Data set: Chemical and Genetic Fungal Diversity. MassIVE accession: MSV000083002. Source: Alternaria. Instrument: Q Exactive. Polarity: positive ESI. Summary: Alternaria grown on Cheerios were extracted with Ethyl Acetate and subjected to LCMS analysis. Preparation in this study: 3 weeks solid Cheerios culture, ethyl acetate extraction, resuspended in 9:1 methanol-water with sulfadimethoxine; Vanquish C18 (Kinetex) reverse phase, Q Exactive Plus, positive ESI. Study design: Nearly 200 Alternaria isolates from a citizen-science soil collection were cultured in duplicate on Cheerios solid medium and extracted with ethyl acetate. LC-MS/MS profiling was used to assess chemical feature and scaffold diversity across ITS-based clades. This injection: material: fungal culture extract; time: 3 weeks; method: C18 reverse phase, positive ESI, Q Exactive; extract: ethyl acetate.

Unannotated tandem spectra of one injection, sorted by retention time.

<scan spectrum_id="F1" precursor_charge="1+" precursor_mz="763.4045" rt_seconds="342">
<mz_array>212.9713 230.9819 286.0603 287.0426 310.0594 311.0678 312.0757 392.0654 448.1278 566.3002</mz_array>
<intensity_array>40 48 69 29 25 68 100 98 83 81</intensity_array>
</scan>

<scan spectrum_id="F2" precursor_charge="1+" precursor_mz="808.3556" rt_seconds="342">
<mz_array>336.0030 392.0652 393.0678 406.0935 439.1794 448.1277 449.1308 457.1895 611.2515 612.2548</mz_array>
<intensity_array>13 100 13 21 10 95 16 8 37 10</intensity_array>
</scan>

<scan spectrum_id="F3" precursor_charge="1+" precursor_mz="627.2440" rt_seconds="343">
<mz_array>274.0639 276.0800 294.0903 352.1115 398.1161 406.0934 430.1427 431.1472 473.1842 627.2473</mz_array>
<intensity_array>21 21 16 12 38 44 89 16 27 100</intensity_array>
</scan>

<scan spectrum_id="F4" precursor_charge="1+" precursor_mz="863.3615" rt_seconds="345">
<mz_array>119.0853 311.0439 336.0029 345.0155 350.0549 374.0549 392.0652 393.0681 448.1277 449.1306</mz_array>
<intensity_array>5 10 14 6 2 4 99 16 100 19</intensity_array>
</scan>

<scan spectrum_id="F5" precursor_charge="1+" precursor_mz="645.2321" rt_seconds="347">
<mz_array>334.9951 336.0031 345.0157 350.0545 374.0548 392.0653 393.0681 419.0882 448.1278 449.1311</mz_array>
<intensity_array>2 13 5 2 4 87 8 1 100 12</intensity_array>
</scan>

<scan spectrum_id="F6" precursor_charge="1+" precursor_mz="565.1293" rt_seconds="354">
<mz_array>231.0646 243.0645 259.0597 271.0595 272.0666 273.0745 275.0562 485.1216 486.1256 529.1117</mz_array>
<intensity_array>29 100 27 43 51 41 30 79 39 53</intensity_array>
</scan>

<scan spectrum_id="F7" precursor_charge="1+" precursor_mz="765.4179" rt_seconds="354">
<mz_array>212.9712 230.9818 286.0603 287.0423 311.0677 312.0756 392.0653 448.1277 507.2627 568.3151</mz_array>
<intensity_array>35 41 60 22 56 77 100 80 23 56</intensity_array>
</scan>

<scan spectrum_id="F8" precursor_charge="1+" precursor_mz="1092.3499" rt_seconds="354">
<mz_array>334.9944 336.0029 345.0154 350.0547 374.0546 392.0650 393.0677 419.0887 448.1274 449.1305</mz_array>
<intensity_array>2 17 7 3 5 100 10 2 92 10</intensity_array>
</scan>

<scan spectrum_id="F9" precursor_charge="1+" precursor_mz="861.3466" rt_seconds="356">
<mz_array>336.0028 345.0156 350.0544 374.0549 390.0697 392.0651 393.0679 446.1322 448.1275 449.1306</mz_array>
<intensity_array>14 6 2 4 3 94 10 3 100 13</intensity_array>
</scan>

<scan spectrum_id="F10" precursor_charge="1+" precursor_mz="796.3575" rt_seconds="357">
<mz_array>60.0445 282.2784 300.2886 307.0130 318.2992 319.3025 391.0700 392.0661 448.1277 599.2521</mz_array>
<intensity_array>59 19 18 21 100 20 41 66 56 39</intensity_array>
</scan>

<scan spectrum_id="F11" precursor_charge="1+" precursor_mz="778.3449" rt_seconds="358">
<mz_array>318.2990 334.9942 336.0030 345.0154 350.0549 374.0552 392.0652 393.0680 448.1276 449.1306</mz_array>
<intensity_array>3 2 15 6 2 4 98 12 100 16</intensity_array>
</scan>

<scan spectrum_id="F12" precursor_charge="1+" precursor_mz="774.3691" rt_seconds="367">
<mz_array>336.0030 345.0157 374.0549 382.0937 383.0960 392.0653 393.0681 448.1279 449.1310 559.2582</mz_array>
<intensity_array>13 5 4 21 2 100 12 93 14 3</intensity_array>
</scan>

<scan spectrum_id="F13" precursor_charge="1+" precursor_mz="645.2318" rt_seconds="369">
<mz_array>278.9815 336.0033 345.0159 348.0856 374.0546 392.0654 393.0683 448.1278 449.1301 610.2392</mz_array>
<intensity_array>2 15 7 7 5 100 10 95 13 2</intensity_array>
</scan>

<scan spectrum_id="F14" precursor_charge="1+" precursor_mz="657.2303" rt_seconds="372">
<mz_array>336.0028 345.0154 350.0548 374.0546 392.0651 393.0680 448.1275 449.1310 460.1273 657.2331</mz_array>
<intensity_array>14 6 2 4 100 10 94 10 5 4</intensity_array>
</scan>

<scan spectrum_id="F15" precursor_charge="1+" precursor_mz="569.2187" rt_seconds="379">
<mz_array>198.1119 334.1089 430.1165 435.1329 439.0929 472.1268 495.1562 528.1904 529.1934 569.2164</mz_array>
<intensity_array>2 4 3 3 2 3 3 100 17 13</intensity_array>
</scan>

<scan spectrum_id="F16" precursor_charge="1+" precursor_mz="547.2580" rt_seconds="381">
<mz_array>55.9346 231.0645 243.0647 250.1043 278.0959 330.1264 332.1423 333.1486 351.1599 373.1687</mz_array>
<intensity_array>13 12 29 17 26 18 100 28 21 16</intensity_array>
</scan>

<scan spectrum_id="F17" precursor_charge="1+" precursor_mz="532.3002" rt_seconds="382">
<mz_array>177.0518 195.0024 281.1418 317.1779 335.1884 353.1988 365.2074 366.2111 376.2146 532.3026</mz_array>
<intensity_array>27 19 20 10 94 22 100 9 24 36</intensity_array>
</scan>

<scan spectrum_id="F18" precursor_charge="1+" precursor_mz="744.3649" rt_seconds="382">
<mz_array>198.1120 319.0976 332.1422 336.0031 345.0164 392.0653 393.0679 448.1277 449.1308 539.3173</mz_array>
<intensity_array>10 6 9 11 4 94 10 100 12 6</intensity_array>
</scan>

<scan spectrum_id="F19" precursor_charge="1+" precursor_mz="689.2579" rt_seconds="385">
<mz_array>336.0030 348.0028 392.0653 404.0652 405.0723 436.0913 448.1277 449.1307 460.1279 492.1541</mz_array>
<intensity_array>16 14 100 24 14 16 97 12 17 65</intensity_array>
</scan>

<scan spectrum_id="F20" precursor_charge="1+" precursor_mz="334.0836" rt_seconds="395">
<mz_array>158.9735 252.0302 257.0803 270.0417 288.0522 293.0576 294.0604 311.0682 315.1924 334.0839</mz_array>
<intensity_array>8 7 40 58 66 100 9 25 8 43</intensity_array>
</scan>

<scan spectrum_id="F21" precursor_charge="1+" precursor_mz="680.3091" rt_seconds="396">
<mz_array>364.0704 412.1559 421.1405 438.1435 465.1307 466.1338 609.2599 610.2629 637.2910 680.3065</mz_array>
<intensity_array>14 38 14 20 100 13 71 15 23 29</intensity_array>
</scan>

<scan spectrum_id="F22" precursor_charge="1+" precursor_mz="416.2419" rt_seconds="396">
<mz_array>58.0653 159.1165 173.1321 188.0550 199.1474 200.0914 229.1945 271.2050 398.2683 416.2396</mz_array>
<intensity_array>71 100 40 69 47 58 35 55 42 53</intensity_array>
</scan>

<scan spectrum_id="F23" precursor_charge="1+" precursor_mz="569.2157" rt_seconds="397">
<mz_array>59.0611 334.1088 430.1174 435.1334 439.0941 472.1270 495.1559 528.1907 529.1935 569.2164</mz_array>
<intensity_array>2 4 2 3 2 2 3 100 17 13</intensity_array>
</scan>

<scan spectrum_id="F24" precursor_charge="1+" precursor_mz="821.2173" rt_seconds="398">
<mz_array>217.0491 233.0439 261.0389 506.1219 507.1298 508.1335 652.1949 680.1887 724.1788 768.1669</mz_array>
<intensity_array>29 17 17 22 100 22 13 38 15 37</intensity_array>
</scan>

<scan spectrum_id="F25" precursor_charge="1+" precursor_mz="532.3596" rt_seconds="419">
<mz_array>195.0027 198.1126 220.0939 221.0975 335.1896 335.2546 336.2579 353.1988 365.2074 532.3613</mz_array>
<intensity_array>3 2 100 5 2 77 7 2 2 35</intensity_array>
</scan>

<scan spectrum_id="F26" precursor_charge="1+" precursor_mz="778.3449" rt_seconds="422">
<mz_array>307.0129 335.0078 363.0751 391.0702 392.0662 432.0966 448.1279 449.1309 581.2418 582.2449</mz_array>
<intensity_array>49 31 13 92 95 25 100 15 72 18</intensity_array>
</scan>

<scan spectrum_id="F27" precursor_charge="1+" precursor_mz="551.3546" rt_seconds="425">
<mz_array>86.0962 124.9996 171.0622 184.0730 184.1692 185.0766 185.1728 199.0937 465.2449 551.3546</mz_array>
<intensity_array>3 2 1 35 15 3 2 2 3 100</intensity_array>
</scan>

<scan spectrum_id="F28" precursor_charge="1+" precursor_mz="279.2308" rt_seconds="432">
<mz_array>67.0542 81.0697 95.0853 109.1010 121.1009 123.1165 149.0230 219.0648 261.2207 279.2294</mz_array>
<intensity_array>67 100 95 55 23 33 28 33 26 51</intensity_array>
</scan>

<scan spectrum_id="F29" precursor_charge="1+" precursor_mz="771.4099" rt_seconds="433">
<mz_array>281.0575 336.0029 351.0991 377.1999 392.0653 393.0685 448.1278 449.1312 574.3046 575.3079</mz_array>
<intensity_array>14 15 7 12 100 10 81 11 53 9</intensity_array>
</scan>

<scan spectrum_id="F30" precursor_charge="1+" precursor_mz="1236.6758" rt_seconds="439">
<mz_array>394.1673 412.1782 413.1813 430.1886 435.1940 749.3796 750.3826 793.4060 794.4091 837.4315</mz_array>
<intensity_array>46 100 9 10 37 50 10 67 13 23</intensity_array>
</scan>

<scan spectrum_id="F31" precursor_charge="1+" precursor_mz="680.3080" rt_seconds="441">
<mz_array>364.0717 412.1560 421.1408 438.1433 440.1881 465.1308 609.2601 610.2632 637.2912 680.3087</mz_array>
<intensity_array>13 36 15 27 12 100 86 18 27 45</intensity_array>
</scan>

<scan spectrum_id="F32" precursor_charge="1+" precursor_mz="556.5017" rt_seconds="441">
<mz_array>72.0807 86.0598 98.0599 168.1380 186.1485 187.1520 200.1642 236.0892 354.3356 556.5031</mz_array>
<intensity_array>3 2 3 5 90 4 10 2 7 100</intensity_array>
</scan>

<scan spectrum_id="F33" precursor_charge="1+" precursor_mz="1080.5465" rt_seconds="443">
<mz_array>412.1539 438.1426 465.1306 466.1339 609.2596 610.2620 637.2910 638.2964 680.3087 681.3127</mz_array>
<intensity_array>38 22 99 29 100 47 33 16 79 51</intensity_array>
</scan>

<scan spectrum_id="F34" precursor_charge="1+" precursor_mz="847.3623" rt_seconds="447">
<mz_array>201.1633 336.0030 345.0161 392.0653 393.0680 432.0963 448.1279 449.1321 476.1228 606.2371</mz_array>
<intensity_array>11 15 6 100 11 15 82 14 23 9</intensity_array>
</scan>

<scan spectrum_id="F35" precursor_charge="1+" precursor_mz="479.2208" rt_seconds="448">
<mz_array>95.0854 371.2177 394.1668 395.1721 412.1783 413.1813 430.1884 435.1942 436.1965 456.2048</mz_array>
<intensity_array>4 6 33 5 100 14 11 47 7 6</intensity_array>
</scan>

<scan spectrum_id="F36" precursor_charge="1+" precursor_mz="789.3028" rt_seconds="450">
<mz_array>184.0729 298.0512 342.0418 370.0367 381.0526 399.0630 427.0581 428.0612 445.0685 446.0719</mz_array>
<intensity_array>19 4 7 13 6 3 39 5 100 14</intensity_array>
</scan>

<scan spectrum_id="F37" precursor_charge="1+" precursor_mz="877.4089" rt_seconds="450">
<mz_array>232.0937 364.0698 392.0645 438.1432 448.1275 465.1305 483.2052 609.2596 662.2990 680.3088</mz_array>
<intensity_array>29 26 73 82 99 94 27 85 48 100</intensity_array>
</scan>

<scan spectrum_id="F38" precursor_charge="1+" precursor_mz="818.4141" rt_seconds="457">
<mz_array>362.1024 363.1118 419.1746 420.1785 577.2838 578.2870 621.3091 622.3124</mz_array>
<intensity_array>1 2 100 13 8 2 13 3</intensity_array>
</scan>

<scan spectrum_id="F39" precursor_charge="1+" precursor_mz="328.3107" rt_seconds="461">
<mz_array>62.0601 63.0634 69.0698 81.0697 83.0853 95.0853 97.1010 309.2978 310.2804 328.3108</mz_array>
<intensity_array>100 14 4 3 3 3 2 4 8 5</intensity_array>
</scan>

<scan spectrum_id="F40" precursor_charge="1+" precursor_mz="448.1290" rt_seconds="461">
<mz_array>177.0541 278.9817 334.9942 336.0030 345.0157 350.0550 374.0552 392.0653 393.0682 448.1279</mz_array>
<intensity_array>8 4 4 25 11 5 5 100 14 55</intensity_array>
</scan>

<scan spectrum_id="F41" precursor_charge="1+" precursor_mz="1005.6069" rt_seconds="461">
<mz_array>135.0801 209.1167 412.1557 438.1429 465.1304 609.2594 610.2612 637.2910 680.3087 681.3114</mz_array>
<intensity_array>29 16 30 17 73 100 20 31 98 22</intensity_array>
</scan>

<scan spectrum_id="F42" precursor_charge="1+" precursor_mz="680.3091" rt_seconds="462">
<mz_array>364.0704 412.1558 421.1408 438.1431 465.1305 466.1332 609.2596 610.2625 637.2911 680.3084</mz_array>
<intensity_array>15 37 13 26 100 14 80 18 24 34</intensity_array>
</scan>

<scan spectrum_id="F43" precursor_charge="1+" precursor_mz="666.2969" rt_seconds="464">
<mz_array>398.1410 407.1250 412.1562 424.1284 451.1151 452.1180 595.2451 596.2474 623.2756 666.2931</mz_array>
<intensity_array>12 15 27 25 100 13 77 13 23 31</intensity_array>
</scan>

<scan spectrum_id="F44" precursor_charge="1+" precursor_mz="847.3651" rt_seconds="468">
<mz_array>201.1633 336.0030 345.0159 392.0653 393.0681 432.0963 448.1279 449.1317 476.1228 606.2373</mz_array>
<intensity_array>5 15 6 100 12 12 91 16 19 5</intensity_array>
</scan>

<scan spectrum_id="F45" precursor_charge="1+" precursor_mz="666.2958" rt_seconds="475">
<mz_array>184.0731 398.1403 407.1254 412.1562 424.1279 451.1151 595.2451 596.2488 623.2761 666.2948</mz_array>
<intensity_array>24 13 14 26 24 100 91 17 26 46</intensity_array>
</scan>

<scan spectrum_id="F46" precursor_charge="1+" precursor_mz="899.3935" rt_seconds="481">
<mz_array>412.1558 438.1433 440.1878 465.1306 609.2598 610.2626 637.2914 680.3088 681.3123 899.3915</mz_array>
<intensity_array>39 22 12 87 100 21 28 80 18 17</intensity_array>
</scan>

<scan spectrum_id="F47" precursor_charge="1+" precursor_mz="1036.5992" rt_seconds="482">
<mz_array>184.0731 412.1560 421.1418 438.1432 465.1308 609.2600 610.2628 637.2917 680.3091 681.3109</mz_array>
<intensity_array>18 29 10 16 76 100 17 31 82 16</intensity_array>
</scan>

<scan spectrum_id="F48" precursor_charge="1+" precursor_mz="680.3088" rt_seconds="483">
<mz_array>364.0709 412.1559 421.1407 438.1432 465.1306 466.1333 609.2598 610.2630 637.2911 680.3091</mz_array>
<intensity_array>16 39 15 26 100 13 96 21 28 46</intensity_array>
</scan>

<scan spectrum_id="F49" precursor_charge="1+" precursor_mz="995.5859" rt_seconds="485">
<mz_array>365.1039 537.3022 553.2972 593.2399 683.3580 699.3530 715.3480 716.3514 833.5349 995.5873</mz_array>
<intensity_array>3 8 16 6 4 11 26 4 5 100</intensity_array>
</scan>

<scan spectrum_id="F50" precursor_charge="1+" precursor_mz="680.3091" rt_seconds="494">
<mz_array>364.0705 412.1559 421.1404 438.1431 440.1883 465.1306 609.2598 610.2626 637.2911 680.3091</mz_array>
<intensity_array>16 38 16 23 13 100 69 13 21 29</intensity_array>
</scan>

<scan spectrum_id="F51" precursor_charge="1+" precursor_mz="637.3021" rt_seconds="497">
<mz_array>57.0701 147.1165 337.0228 393.0853 465.1307 469.1165 525.1791 581.2411 582.2448 637.2991</mz_array>
<intensity_array>25 23 65 33 20 17 50 100 17 51</intensity_array>
</scan>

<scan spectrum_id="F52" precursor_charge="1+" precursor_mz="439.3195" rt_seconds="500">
<mz_array>69.0698 81.0698 83.0853 95.0853 107.0853 109.1010 121.1010 165.0908 175.1478 439.3239</mz_array>
<intensity_array>63 100 33 78 36 57 42 67 40 54</intensity_array>
</scan>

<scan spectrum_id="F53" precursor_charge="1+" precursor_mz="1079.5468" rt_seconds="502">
<mz_array>412.1556 438.1429 440.1875 465.1305 466.1340 609.2597 610.2622 637.2915 680.3088 681.3124</mz_array>
<intensity_array>36 19 11 80 11 100 18 29 87 22</intensity_array>
</scan>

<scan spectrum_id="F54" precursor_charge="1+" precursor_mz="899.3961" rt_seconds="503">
<mz_array>412.1559 421.1409 438.1434 440.1873 465.1305 609.2598 610.2627 637.2913 680.3088 681.3115</mz_array>
<intensity_array>39 13 23 13 98 100 23 31 74 19</intensity_array>
</scan>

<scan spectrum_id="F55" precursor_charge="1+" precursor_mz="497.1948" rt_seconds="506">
<mz_array>219.0672 240.0159 284.0420 412.1408 430.1510 446.1458 456.1673 457.1708 474.1772 497.1937</mz_array>
<intensity_array>14 24 29 26 11 25 100 15 68 66</intensity_array>
</scan>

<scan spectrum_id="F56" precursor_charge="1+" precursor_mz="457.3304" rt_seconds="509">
<mz_array>69.0698 81.0697 95.0853 109.1009 121.0645 127.0751 139.0751 149.1322 309.2779 439.3210</mz_array>
<intensity_array>77 95 87 86 50 60 51 53 100 54</intensity_array>
</scan>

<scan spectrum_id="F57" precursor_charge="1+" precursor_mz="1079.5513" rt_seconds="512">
<mz_array>184.0730 412.1558 438.1427 440.1876 465.1305 609.2596 610.2626 637.2920 680.3087 681.3128</mz_array>
<intensity_array>14 35 18 11 82 100 18 29 96 20</intensity_array>
</scan>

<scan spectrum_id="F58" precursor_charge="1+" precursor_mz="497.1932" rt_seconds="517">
<mz_array>219.0673 240.0159 284.0420 307.0581 412.1407 446.1453 456.1675 457.1707 474.1772 497.1937</mz_array>
<intensity_array>16 23 29 13 27 25 100 14 69 72</intensity_array>
</scan>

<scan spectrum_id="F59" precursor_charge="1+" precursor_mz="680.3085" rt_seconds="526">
<mz_array>364.0705 412.1556 421.1407 438.1427 440.1877 465.1304 609.2595 610.2626 637.2910 680.3086</mz_array>
<intensity_array>14 41 14 21 12 100 77 14 24 28</intensity_array>
</scan>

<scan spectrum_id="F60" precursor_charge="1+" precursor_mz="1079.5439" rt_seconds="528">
<mz_array>184.0729 412.1556 438.1430 440.1878 465.1305 609.2595 610.2627 637.2918 680.3086 681.3121</mz_array>
<intensity_array>21 33 21 11 88 100 15 30 91 16</intensity_array>
</scan>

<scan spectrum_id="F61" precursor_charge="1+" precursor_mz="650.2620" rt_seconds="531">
<mz_array>175.1509 229.1944 351.0623 395.0511 403.0571 432.0963 443.0884 476.1227 487.1147 608.2537</mz_array>
<intensity_array>25 22 18 15 14 68 20 100 19 16</intensity_array>
</scan>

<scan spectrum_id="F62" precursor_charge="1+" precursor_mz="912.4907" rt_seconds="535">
<mz_array>410.1401 412.1559 430.1665 484.2130 501.2159 502.2235 525.2395 697.3112 841.4407 912.4891</mz_array>
<intensity_array>23 88 32 100 42 63 38 21 51 58</intensity_array>
</scan>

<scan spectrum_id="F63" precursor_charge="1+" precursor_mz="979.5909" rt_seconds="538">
<mz_array>259.0779 347.0933 365.1038 421.1300 537.3016 538.3050 699.3524 700.3558 817.5394 979.5916</mz_array>
<intensity_array>2 3 6 3 42 6 49 9 6 100</intensity_array>
</scan>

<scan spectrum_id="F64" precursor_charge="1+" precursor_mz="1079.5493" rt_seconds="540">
<mz_array>184.0729 412.1556 438.1429 440.1875 465.1305 609.2595 610.2628 637.2918 680.3087 681.3121</mz_array>
<intensity_array>29 35 22 12 85 100 19 30 94 22</intensity_array>
</scan>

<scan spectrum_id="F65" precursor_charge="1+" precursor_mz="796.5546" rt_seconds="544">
<mz_array>81.0697 86.0961 124.9995 184.0728 185.0763 220.0938 321.2388 599.4625 600.4656 796.5585</mz_array>
<intensity_array>3 11 4 100 3 11 8 15 4 9</intensity_array>
</scan>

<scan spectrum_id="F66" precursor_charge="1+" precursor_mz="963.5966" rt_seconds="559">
<mz_array>177.0540 203.0524 259.0776 539.3176 540.3212 609.3234 627.3347 683.3578 801.5454 963.5970</mz_array>
<intensity_array>1 1 1 26 4 1 2 2 1 100</intensity_array>
</scan>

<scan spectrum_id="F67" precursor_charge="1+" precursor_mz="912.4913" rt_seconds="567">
<mz_array>410.1400 412.1559 430.1666 484.2131 501.2162 502.2234 525.2398 697.3118 841.4407 912.4914</mz_array>
<intensity_array>24 89 31 100 38 61 31 20 53 60</intensity_array>
</scan>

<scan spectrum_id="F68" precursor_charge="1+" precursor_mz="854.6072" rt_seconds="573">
<mz_array>220.0938 221.0974 321.2390 377.2645 392.0649 448.1281 656.4909 657.5037 658.5074 854.6058</mz_array>
<intensity_array>56 4 18 5 5 5 9 100 22 34</intensity_array>
</scan>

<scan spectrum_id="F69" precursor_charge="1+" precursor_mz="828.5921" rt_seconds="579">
<mz_array>74.0963 95.0852 177.0541 220.0938 221.0973 319.2234 375.2496 631.4882 632.4915 828.5925</mz_array>
<intensity_array>4 2 6 48 3 13 7 100 24 38</intensity_array>
</scan>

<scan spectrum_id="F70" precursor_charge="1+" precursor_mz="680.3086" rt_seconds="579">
<mz_array>364.0705 412.1557 421.1408 438.1431 440.1876 465.1305 609.2598 610.2628 637.2915 680.3088</mz_array>
<intensity_array>13 38 13 23 13 100 91 18 27 40</intensity_array>
</scan>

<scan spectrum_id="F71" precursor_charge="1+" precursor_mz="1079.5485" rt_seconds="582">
<mz_array>412.1560 438.1429 465.1308 483.2054 609.2597 610.2622 637.2917 662.2993 680.3087 681.3120</mz_array>
<intensity_array>31 21 78 12 98 17 30 14 100 25</intensity_array>
</scan>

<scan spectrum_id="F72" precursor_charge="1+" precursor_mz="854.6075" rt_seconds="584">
<mz_array>81.0697 95.0853 220.0939 221.0974 319.2234 321.2389 375.2496 657.5043 658.5074 854.6072</mz_array>
<intensity_array>3 3 51 3 8 5 3 100 25 40</intensity_array>
</scan>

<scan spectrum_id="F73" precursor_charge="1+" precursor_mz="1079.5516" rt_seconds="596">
<mz_array>412.1557 438.1429 440.1882 465.1305 483.2049 609.2595 610.2626 637.2916 680.3086 681.3121</mz_array>
<intensity_array>43 17 13 93 12 100 17 33 97 20</intensity_array>
</scan>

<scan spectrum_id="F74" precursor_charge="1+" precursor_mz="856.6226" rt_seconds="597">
<mz_array>74.0963 177.0541 220.0939 221.0972 321.2391 377.2657 658.5080 659.5193 660.5231 856.6213</mz_array>
<intensity_array>4 6 50 4 17 5 7 100 25 33</intensity_array>
</scan>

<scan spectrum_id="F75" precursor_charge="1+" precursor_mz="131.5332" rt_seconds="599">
<mz_array>70.0548 86.0963 88.0040 89.0016 97.0094 98.0070 100.0131 111.0200 112.0176 115.9638</mz_array>
<intensity_array>7 20 48 8 30 7 7 100 24 13</intensity_array>
</scan>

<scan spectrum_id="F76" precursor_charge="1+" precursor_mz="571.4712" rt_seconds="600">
<mz_array>67.0542 69.0698 81.0697 95.0853 109.1009 121.1010 123.1164 133.1009 275.2000 571.4657</mz_array>
<intensity_array>58 27 100 98 67 29 44 27 33 93</intensity_array>
</scan>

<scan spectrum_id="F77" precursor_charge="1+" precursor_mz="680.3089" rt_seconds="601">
<mz_array>364.0709 412.1557 421.1408 438.1432 465.1307 466.1339 609.2598 610.2630 637.2916 680.3090</mz_array>
<intensity_array>13 34 13 20 100 13 73 15 22 31</intensity_array>
</scan>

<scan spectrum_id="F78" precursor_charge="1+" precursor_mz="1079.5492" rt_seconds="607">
<mz_array>412.1562 438.1424 440.1857 465.1306 483.2034 609.2604 610.2632 637.2933 680.3087 681.3124</mz_array>
<intensity_array>40 19 12 94 13 100 18 32 84 15</intensity_array>
</scan>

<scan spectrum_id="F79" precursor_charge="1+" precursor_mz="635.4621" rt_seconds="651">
<mz_array>62.0599 70.0413 163.0362 277.2154 306.2789 307.2802 308.2836 495.4160 496.4197 635.4623</mz_array>
<intensity_array>1 1 9 1 1 1 1 40 6 100</intensity_array>
</scan>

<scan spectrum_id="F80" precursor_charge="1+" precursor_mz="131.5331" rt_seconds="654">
<mz_array>86.0961 87.0039 88.0041 89.0018 97.0094 110.0198 111.0200 112.0177 115.9637 120.0253</mz_array>
<intensity_array>15 8 33 7 33 5 100 26 11 6</intensity_array>
</scan>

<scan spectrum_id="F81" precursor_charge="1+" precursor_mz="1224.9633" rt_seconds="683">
<mz_array>282.2784 306.2782 307.2834 324.2886 383.1394 439.2018 495.2644 551.3271 607.3892 663.4512</mz_array>
<intensity_array>20 100 9 38 14 32 58 28 29 22</intensity_array>
</scan>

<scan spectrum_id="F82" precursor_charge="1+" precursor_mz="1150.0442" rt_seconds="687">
<mz_array>81.0697 95.0853 98.0597 282.2785 306.2783 307.2839 308.2938 324.2886 325.2915 326.3046</mz_array>
<intensity_array>2 2 1 3 100 9 15 28 3 4</intensity_array>
</scan>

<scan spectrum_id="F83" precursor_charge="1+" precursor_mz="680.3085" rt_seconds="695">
<mz_array>412.1564 421.1413 438.1430 439.2017 465.1305 495.2653 551.3264 609.2595 637.2910 680.3070</mz_array>
<intensity_array>33 15 14 18 100 32 12 53 17 17</intensity_array>
</scan>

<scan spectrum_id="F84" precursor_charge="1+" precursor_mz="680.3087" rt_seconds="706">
<mz_array>412.1553 438.1434 439.2020 440.1885 465.1308 495.2642 609.2601 610.2663 637.2906 680.3121</mz_array>
<intensity_array>35 18 13 12 100 19 63 13 18 18</intensity_array>
</scan>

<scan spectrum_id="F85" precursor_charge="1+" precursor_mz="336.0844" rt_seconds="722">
<mz_array>187.9848 211.0005 229.9589 233.9902 238.9955 257.0059 280.0216 295.0575 313.0685 336.0844</mz_array>
<intensity_array>9 10 100 14 32 12 8 17 32 32</intensity_array>
</scan>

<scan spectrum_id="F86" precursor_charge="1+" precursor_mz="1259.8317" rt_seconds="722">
<mz_array>365.1042 537.3021 538.3054 699.3528 700.3561 701.3601 977.5770 978.5792 979.5864 1259.8318</mz_array>
<intensity_array>4 33 11 43 19 4 9 10 7 100</intensity_array>
</scan>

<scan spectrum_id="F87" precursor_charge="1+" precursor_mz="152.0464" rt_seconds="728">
<mz_array>69.9933 78.9987 88.0040 89.0017 91.0084 111.0197 112.0174 115.9635 117.9589 138.9795</mz_array>
<intensity_array>9 18 32 8 12 100 25 25 6 5</intensity_array>
</scan>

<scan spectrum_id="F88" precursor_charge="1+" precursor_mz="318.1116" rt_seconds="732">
<mz_array>229.0739 236.0573 254.0689 272.0800 273.0832 277.0850 290.0904 295.0957 313.1062 318.1121</mz_array>
<intensity_array>3 4 12 100 7 8 30 37 5 10</intensity_array>
</scan>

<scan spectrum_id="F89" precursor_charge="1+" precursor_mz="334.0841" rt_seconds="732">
<mz_array>158.9735 252.0303 257.0804 270.0417 287.0557 288.0522 293.0576 294.0605 311.0681 334.0841</mz_array>
<intensity_array>11 8 8 75 8 81 100 9 25 44</intensity_array>
</scan>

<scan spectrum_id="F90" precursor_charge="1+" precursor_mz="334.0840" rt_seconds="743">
<mz_array>158.9735 252.0302 270.0417 271.0446 288.0522 289.0551 293.0575 294.0605 311.0680 334.0840</mz_array>
<intensity_array>11 7 65 5 69 6 100 9 26 14</intensity_array>
</scan>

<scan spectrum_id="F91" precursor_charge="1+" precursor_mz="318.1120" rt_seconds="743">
<mz_array>215.9010 244.8592 253.8801 254.0692 254.8436 272.0800 272.8540 276.8964 290.0907 295.0956</mz_array>
<intensity_array>10 18 25 11 22 100 53 27 28 25</intensity_array>
</scan>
